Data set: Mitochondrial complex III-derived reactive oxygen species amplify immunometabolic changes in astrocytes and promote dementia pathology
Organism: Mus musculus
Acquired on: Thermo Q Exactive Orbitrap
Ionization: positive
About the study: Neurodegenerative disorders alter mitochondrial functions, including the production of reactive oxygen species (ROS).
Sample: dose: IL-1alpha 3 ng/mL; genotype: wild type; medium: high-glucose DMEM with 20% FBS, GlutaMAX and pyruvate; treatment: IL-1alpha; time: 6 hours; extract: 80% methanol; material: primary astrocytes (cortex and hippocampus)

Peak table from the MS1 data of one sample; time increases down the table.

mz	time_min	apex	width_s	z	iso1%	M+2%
410.957	14.83	1.4e5	18	1	20	14
256.030	14.83	1.3e5	15	-	-	-
432.939	14.83	1.0e5	19	1	18	-
297.006	14.83	9.7e4	22	1	18	-
334.962	14.83	3.7e4	22	-	-	-
203.150	14.83	3.2e4	21	-	-	-
236.998	14.85	1.3e5	19	-	-	-
375.988	14.85	5.3e4	23	-	-	-
322.992	14.85	5.2e4	33	-	-	-
530.917	14.87	3.7e4	14	-	-	-
163.108	14.89	5.0e4	26	-	-	-
120.102	14.93	6.6e4	257	-	-	-
161.121	14.93	5.7e4	13	-	-	-
414.884	14.95	1.3e5	49	-	-	-
436.866	14.95	8.6e4	45	-	-	-
456.840	14.95	3.1e4	49	-	-	-
714.808	14.98	5.1e4	31	-	-	-
714.558	14.98	4.2e4	43	-	-	-
222.055	14.98	3.9e4	48	-	-	-
420.929	14.98	3.7e4	49	-	-	-
243.118	15.00	3.3e4	19	-	-	-
357.933	15.02	1.9e5	54	-	-	-
181.028	15.02	1.0e5	37	-	-	-
306.075	15.02	4.5e4	30	-	-	-
477.879	15.02	3.8e4	49	-	-	-
714.642	15.04	4.8e4	21	-	-	-
240.924	15.06	7.9e4	45	-	-	-
261.120	15.06	3.2e4	61	-	-	-
183.110	15.08	2.2e5	21	1	8	-
162.125	15.08	6.6e4	21	-	-	-
281.074	15.08	5.4e4	19	-	-	-
281.938	15.08	4.3e4	44	-	-	-
379.915	15.10	1.5e5	49	1	18	-
161.121	15.10	7.0e4	17	-	-	-
300.891	15.10	5.0e4	41	-	-	-
380.857	15.10	5.0e4	39	-	-	-
412.894	15.10	4.7e4	47	-	-	-
340.062	15.13	7.8e4	35	-	-	-
779.699	15.13	5.6e4	16	-	-	-
779.609	15.13	3.6e4	23	-	-	-
285.009	15.13	3.3e4	39	-	-	-
439.882	15.13	3.1e4	45	-	-	-
300.983	15.15	2.5e5	58	1	14	-
262.906	15.15	1.0e5	43	-	-	-
779.518	15.15	4.2e4	32	-	-	-
218.149	15.15	3.3e4	18	-	-	-
424.101	15.17	2.2e5	14	1	19	-
434.984	15.17	1.1e5	16	-	-	-
458.848	15.17	5.9e4	41	-	-	-
857.369	15.17	3.4e4	22	-	-	-
714.725	15.19	5.0e4	43	-	-	-
446.083	15.19	4.2e4	12	-	-	-
452.011	15.19	3.8e4	17	-	-	-
243.983	15.23	1.7e5	48	1	14	-
322.965	15.23	8.8e4	49	-	-	-
401.897	15.23	4.3e4	45	-	-	-
302.980	15.23	4.1e4	57	-	-	-
220.925	15.23	3.7e4	47	-	-	-
266.966	15.23	3.5e4	57	-	-	-
714.892	15.23	3.1e4	32	-	-	-
322.915	15.26	3.5e4	43	-	-	-
372.035	15.28	1.3e5	18	-	-	-
499.861	15.28	3.2e4	44	-	-	-
399.889	15.28	3.2e4	53	-	-	-
183.974	15.30	1.0e5	55	-	-	-
259.956	15.30	3.2e4	48	-	-	-
466.112	15.34	8.3e4	14	-	-	-
487.212	15.34	4.1e4	26	-	-	-
284.959	15.36	5.0e4	44	-	-	-
643.943	15.39	2.3e5	17	1	25	16
741.919	15.39	9.8e4	13	-	-	-
665.925	15.39	6.4e4	16	-	-	-
763.901	15.39	6.1e4	14	1	28	-
545.982	15.39	5.6e4	13	1	35	-
586.993	15.41	1.7e5	21	1	30	19
326.163	15.41	4.5e4	22	-	-	-
563.977	15.43	3.6e5	17	1	23	16
545.963	15.43	1.4e5	22	1	35	-
581.003	15.43	9.7e4	17	-	-	-
585.959	15.43	4.7e4	19	-	-	-
562.993	15.45	1.6e5	19	1	16	-
264.053	15.45	4.1e4	14	-	-	-
331.944	15.45	3.3e4	59	-	-	-
325.160	15.47	3.1e5	26	-	-	-
347.141	15.47	3.9e4	28	-	-	-
779.791	15.47	3.5e4	36	-	-	-
341.003	15.49	1.2e5	21	-	-	-
779.702	15.49	3.6e4	14	-	-	-
246.109	15.49	3.1e4	67	-	-	-
358.029	15.52	4.7e4	18	-	-	-
223.082	15.56	4.0e4	59	-	-	-
105.074	15.58	5.7e4	211	-	-	-
118.083	15.58	5.0e4	39	-	-	-
857.469	15.58	3.1e4	12	-	-	-
130.080	15.60	5.6e4	11	-	-	-
670.102	15.60	5.2e4	18	-	-	-
790.048	15.60	4.8e4	18	-	-	-
487.108	15.60	4.1e4	19	-	-	-
174.123	15.60	3.6e4	17	-	-	-
486.981	15.60	3.1e4	14	-	-	-
463.012	15.62	1.2e5	38	-	-	-
189.134	15.62	9.9e4	18	-	-	-
692.070	15.62	5.2e4	22	-	-	-
779.608	15.62	3.8e4	23	-	-	-
198.001	15.62	3.1e4	73	-	-	-
365.035	15.64	1.7e5	37	-	-	-
104.082	15.64	5.2e4	62	-	-	-
714.474	15.64	4.2e4	15	-	-	-
130.080	15.68	9.0e4	15	-	-	-
267.070	15.68	8.7e4	29	-	-	-
89.060	15.68	8.6e4	341	-	-	-
609.117	15.68	3.1e4	21	-	-	-
267.058	15.71	3.1e5	34	-	-	-
130.091	15.71	1.1e5	19	-	-	-
130.090	15.71	9.8e4	18	-	-	-
513.128	15.71	6.0e4	23	-	-	-
140.107	15.71	4.7e4	110	-	-	-
131.083	15.71	4.4e4	18	-	-	-
225.090	15.71	3.6e4	11	-	-	-
164.143	15.71	3.5e4	311	-	-	-
625.004	15.71	3.4e4	16	-	-	-
345.048	15.71	3.1e4	27	-	-	-
413.164	15.73	2.5e5	21	1	27	-
166.054	15.73	1.9e5	275	-	-	-
603.024	15.73	8.3e4	19	-	-	-
873.250	15.73	7.9e4	11	1	27	-
533.123	15.73	7.1e4	20	-	-	-
269.056	15.73	4.4e4	33	-	-	-
415.152	15.73	3.9e4	11	-	-	-
559.269	15.73	3.3e4	11	-	-	-
317.184	15.73	3.2e4	18	-	-	-
727.145	15.75	3.5e5	14	1	31	8
405.008	15.75	3.1e5	16	1	12	-
422.035	15.75	1.9e5	18	-	-	-
289.053	15.75	1.7e5	29	-	-	-
581.040	15.75	1.1e5	15	-	-	-
435.146	15.75	1.1e5	20	1	21	-
146.165	15.75	8.6e4	54	-	-	-
291.112	15.75	6.1e4	23	-	-	-
329.068	15.75	5.0e4	29	-	-	-
152.082	15.75	4.2e4	177	-	-	-
116.107	15.75	3.5e4	213	-	-	-
293.218	15.77	3.5e5	15	1	11	-
749.128	15.77	1.2e5	16	1	31	-
72.081	15.77	1.0e5	41	-	-	-
231.100	15.77	7.6e4	27	-	-	-
112.076	15.77	6.8e4	29	-	-	-
461.292	15.77	3.6e4	13	-	-	-
511.155	15.77	3.5e4	21	-	-	-
154.086	15.77	3.3e4	109	-	-	-
147.120	15.79	2.5e5	19	1	13	53
315.187	15.79	2.3e5	19	1	23	-
89.107	15.79	1.8e5	33	-	-	-
147.103	15.79	1.3e5	20	-	-	-
101.107	15.79	7.6e4	18	-	-	-
340.189	15.79	6.5e4	19	-	-	-
118.082	15.79	5.4e4	100	-	-	-
399.144	15.79	5.4e4	30	-	-	-
74.023	15.79	4.9e4	23	-	-	-
147.124	15.81	8.6e4	19	-	-	-
102.091	15.81	7.4e4	98	-	-	-
337.169	15.81	7.4e4	20	-	-	-
158.165	15.81	3.4e4	92	-	-	-
413.176	15.81	3.1e4	16	-	-	-
191.076	15.83	2.8e5	28	1	9	-
511.139	15.83	1.6e5	21	1	28	-
275.207	15.83	7.7e4	19	-	-	-
779.425	15.83	6.0e4	14	-	-	-
130.093	15.83	5.1e4	20	-	-	-
406.062	15.83	4.2e4	37	-	-	-
122.071	15.83	3.7e4	146	-	-	-
327.079	15.85	1.0e5	28	-	-	-
130.082	15.85	1.0e5	6	-	-	-
387.030	15.85	9.9e4	34	-	-	-
320.217	15.85	6.3e4	38	-	-	-
149.023	15.85	5.3e4	135	-	-	-
446.996	15.85	3.5e4	34	-	-	-
140.082	15.85	3.3e4	305	-	-	-
150.091	15.85	3.2e4	34	-	-	-
251.085	15.87	1.3e5	34	-	-	-
289.040	15.87	1.1e5	37	-	-	-
207.081	15.87	8.6e4	70	-	-	-
250.037	15.87	8.1e4	21	-	-	-
230.103	15.87	6.3e4	24	-	-	-
268.060	15.87	4.3e4	35	-	-	-
311.035	15.87	4.3e4	34	-	-	-
483.003	15.87	4.0e4	37	-	-	-
147.133	15.87	3.3e4	15	-	-	-
425.014	15.89	4.8e4	34	-	-	-
156.138	15.89	3.1e4	73	-	-	-
168.077	15.92	3.3e4	23	-	-	-
387.017	15.94	1.0e5	42	-	-	-
363.046	15.94	3.4e4	29	-	-	-
120.081	15.94	3.2e4	112	-	-	-
163.140	15.94	3.1e4	56	-	-	-
484.994	16.00	7.1e4	37	-	-	-
111.044	16.00	4.4e4	311	-	-	-
408.999	16.00	4.0e4	22	-	-	-
371.044	16.00	3.7e4	33	-	-	-
261.120	16.04	3.3e4	24	-	-	-
